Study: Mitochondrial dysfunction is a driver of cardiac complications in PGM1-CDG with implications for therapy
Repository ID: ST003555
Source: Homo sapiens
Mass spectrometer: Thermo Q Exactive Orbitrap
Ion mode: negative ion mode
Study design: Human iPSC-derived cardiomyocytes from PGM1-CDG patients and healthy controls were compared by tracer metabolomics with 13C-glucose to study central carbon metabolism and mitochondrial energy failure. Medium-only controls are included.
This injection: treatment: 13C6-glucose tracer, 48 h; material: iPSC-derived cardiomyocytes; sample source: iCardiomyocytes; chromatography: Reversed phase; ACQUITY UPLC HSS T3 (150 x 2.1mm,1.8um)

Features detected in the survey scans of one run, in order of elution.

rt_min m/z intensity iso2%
19.15 100.934 8.8e6 -
19.15 159.103 6.0e6 -
19.15 103.040 5.6e6 -
19.15 132.924 5.5e6 -
19.15 116.921 5.4e6 -
19.15 115.040 4.9e6 -
19.15 119.035 4.9e6 -
19.15 158.119 4.5e6 -
19.16 295.202 8.3e5 -
19.17 263.012 6.1e5 -
19.19 201.026 6.9e6 -
19.19 141.092 5.2e6 -
19.19 127.001 3.2e6 -
19.21 141.015 1.5e6 -
19.21 116.927 8.3e5 -
19.22 289.101 7.5e5 -
19.26 116.921 5.0e6 -
19.27 119.035 4.5e6 -
19.27 302.051 1.0e6 -
19.28 320.062 6.9e6 -
19.28 322.068 4.7e6 -
19.28 324.075 3.7e6 -
19.28 323.072 3.0e6 -
19.28 325.078 3.0e6 -
19.28 326.082 2.4e6 -
19.28 342.043 1.2e6 -
19.28 329.092 7.1e5 -
19.28 306.065 5.8e5 -
19.28 347.060 5.7e5 -
19.28 345.053 5.2e5 -
19.29 130.944 1.7e7 -
19.29 141.092 5.7e6 -
19.29 328.089 1.1e6 -
19.29 344.050 7.4e5 -
19.30 346.057 6.9e5 -
19.30 304.058 6.7e5 -
19.31 116.928 9.1e5 -
19.35 368.153 2.5e6 -
19.35 94.030 2.3e6 -
19.36 100.934 1.0e7 -
19.39 223.020 6.0e6 -
19.39 142.020 2.2e6 -
19.39 299.006 1.9e6 -
19.39 305.023 1.8e6 -
19.39 202.026 1.8e6 -
19.39 365.031 9.9e5 -
19.39 209.004 6.8e5 -
19.39 269.013 6.0e5 -
19.41 201.026 1.4e7 15
19.41 283.028 4.4e6 14
19.41 169.048 1.3e6 -
19.41 229.057 5.6e5 -
19.42 187.010 1.1e6 -
19.42 189.008 1.0e6 -
19.42 218.006 6.1e5 -
19.43 381.009 5.5e5 -
19.44 156.991 1.3e6 -
19.45 217.003 9.7e6 -
19.45 127.001 3.9e6 -
19.45 299.006 2.3e6 -
19.45 169.012 1.6e6 -
19.45 118.927 8.4e5 -
19.45 208.950 7.9e5 -
19.45 236.992 6.3e5 -
19.45 183.028 6.1e5 -
19.45 116.921 5.1e6 -
19.45 317.976 1.4e6 -
19.45 147.030 6.9e5 -
19.46 257.151 6.4e5 -
19.47 316.978 1.1e6 -
19.48 202.988 7.1e5 -
19.49 155.002 3.2e6 -
19.49 244.155 2.5e6 -
19.49 185.043 1.2e6 -
19.49 197.043 5.5e5 -
19.51 117.919 1.4e6 -
19.54 132.924 5.8e6 -
19.54 171.066 1.8e6 -
19.54 133.924 6.8e5 -
19.55 99.926 3.5e6 -
19.55 117.929 3.3e6 -
19.55 113.926 2.4e6 -
19.55 352.158 1.5e6 -
19.55 114.934 1.5e6 -
19.55 98.939 5.2e5 -
19.56 100.934 1.0e7 -
19.56 101.934 1.2e6 -
19.56 260.186 6.9e5 -
19.56 238.969 4.8e5 -
19.60 141.092 1.0e7 -
19.60 234.976 8.4e6 -
19.60 236.971 3.2e6 -
19.61 235.974 4.4e6 -
19.61 122.025 2.9e6 -
19.61 147.020 7.7e5 -
19.63 99.082 1.4e6 -
19.63 163.040 1.2e6 -
19.64 221.139 1.1e6 -
19.66 238.108 1.7e6 -
19.66 147.030 9.2e5 -
19.69 239.090 8.1e5 -
19.69 235.979 5.4e5 -
19.73 119.035 5.1e6 -
19.76 157.087 9.6e6 -
19.76 579.028 5.9e5 -
19.77 203.129 1.6e6 -
19.77 147.030 1.1e6 -
19.77 199.098 6.1e5 -
19.80 141.092 1.3e7 -
19.81 584.045 5.4e5 -
19.82 212.093 5.6e5 -
19.83 481.977 5.3e5 -
19.85 147.030 1.2e6 -
19.86 141.092 1.4e7 -
19.87 188.101 4.8e5 -
19.88 145.062 5.5e5 -
19.89 209.080 5.6e5 -
19.90 187.098 4.5e6 -
19.90 272.187 7.5e5 -
19.93 141.092 1.6e7 -
19.95 147.030 1.3e6 -
19.96 198.114 1.4e6 -
20.01 270.088 5.4e5 -
20.04 228.160 2.5e6 -
20.04 195.100 1.8e6 -
20.04 270.091 4.8e5 -
20.05 129.056 4.3e6 -
20.05 108.996 7.1e5 -
20.05 200.166 6.6e5 -
20.06 158.119 6.2e6 -
20.07 113.097 1.6e7 -
20.07 119.035 5.2e6 -
20.07 209.067 1.7e6 8
20.07 114.093 1.0e6 -
20.07 222.150 9.7e5 -
20.08 94.981 1.1e6 -
20.10 286.238 2.2e6 -
20.13 147.030 1.6e6 -
20.16 159.103 7.8e6 -
20.16 185.130 5.6e5 -
20.17 274.166 2.4e6 -
20.18 171.103 4.4e6 -
20.19 157.106 5.2e5 -
20.20 186.114 4.1e6 -
20.20 214.181 2.7e6 -
20.22 270.207 6.0e5 -
20.23 159.103 8.2e6 -
20.23 121.030 3.0e6 -
20.24 171.103 4.3e6 -
20.24 169.087 2.3e6 -
20.24 184.098 1.6e6 -
20.24 125.097 1.5e6 -
20.24 135.045 6.4e5 -
20.26 521.984 6.4e5 -
20.30 200.129 3.4e6 -
20.31 182.119 1.1e6 -
20.32 487.978 1.8e6 27
20.32 337.285 5.5e5 -
20.33 212.075 1.2e7 -
20.33 482.962 2.4e6 -
20.34 214.108 1.8e6 -
20.36 147.030 1.7e6 -
20.40 159.103 8.9e6 -
20.42 298.238 5.5e5 -
20.44 212.075 1.3e7 -
20.44 87.009 8.4e6 -
20.44 103.040 6.7e6 -
20.44 115.040 6.5e6 -
20.44 101.024 5.8e6 -
20.44 144.103 1.0e6 -
20.44 168.067 8.8e5 -
20.45 147.030 1.8e6 -
20.48 147.030 1.9e6 -
20.48 256.228 1.6e6 -
20.50 212.075 1.3e7 -
20.51 202.109 2.7e6 -
20.57 250.108 5.3e5 -
20.58 200.093 4.7e5 -
20.59 224.129 2.1e6 -
20.60 130.944 1.6e7 -
20.62 129.056 4.5e6 -
20.62 147.030 1.9e6 -
20.65 130.944 1.5e7 -
20.65 96.960 1.2e6 -
20.67 399.323 1.4e6 -
20.70 130.944 1.5e7 -
20.72 147.030 1.9e6 -
20.72 590.927 6.0e5 -
20.73 141.092 1.7e7 -
20.76 527.971 1.5e6 -
20.76 532.988 1.3e6 -
20.77 595.943 5.8e5 -
20.78 145.014 3.4e6 -
20.79 133.014 4.1e6 -
20.79 147.030 1.9e6 -
20.80 508.999 2.8e6 -
20.82 212.075 1.3e7 -
20.82 510.002 3.6e6 -
20.84 191.020 3.2e6 18
20.86 159.099 1.2e6 -
